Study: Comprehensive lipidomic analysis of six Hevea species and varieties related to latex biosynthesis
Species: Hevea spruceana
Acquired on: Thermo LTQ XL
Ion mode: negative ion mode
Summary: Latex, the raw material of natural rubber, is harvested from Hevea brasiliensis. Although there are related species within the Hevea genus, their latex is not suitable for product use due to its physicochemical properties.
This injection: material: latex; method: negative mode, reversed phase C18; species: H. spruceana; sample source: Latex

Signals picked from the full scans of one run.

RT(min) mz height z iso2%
2.08 1262.7 2.8e3 - -
2.08 1146.0 2.2e3 - -
2.15 501.1 5.5e3 - -
2.18 249.1 1.4e4 - -
2.31 233.2 4.1e3 - -
2.31 219.8 1.9e3 - -
2.38 425.1 4.6e3 - -
2.38 1190.6 2.6e3 - -
2.39 1146.0 2.8e3 - -
2.41 233.2 5.9e3 - -
2.45 501.1 1.0e4 1 -
2.51 641.1 1.1e4 - -
2.51 233.2 5.4e3 - -
2.57 543.1 8.8e3 - -
2.63 880.4 2.6e3 - -
2.63 1146.0 2.2e3 - -
2.67 1122.3 2.8e3 - -
2.74 1262.6 2.1e3 - -
2.78 250.1 3.1e3 - -
2.83 529.2 8.3e3 - -
2.83 538.1 4.1e3 - -
2.83 501.2 3.6e3 - -
2.85 219.8 3.4e3 - -
2.86 233.2 7.7e3 - -
2.92 211.0 3.0e3 - -
3.08 250.1 2.7e3 - -
3.16 211.0 2.0e3 - -
3.18 880.4 2.2e3 - -
3.23 1146.0 2.6e3 - -
3.23 210.9 2.1e3 - -
3.30 1262.7 1.9e3 - -
3.32 250.1 2.7e3 - -
3.35 233.2 7.0e3 - -
3.43 1106.1 3.2e3 - -
3.44 1190.6 2.1e3 - -
3.50 425.1 2.9e3 - -
3.54 1146.0 2.3e3 - -
3.61 250.2 2.5e3 - -
3.63 529.2 2.0e3 - -
3.69 211.0 2.0e3 - -
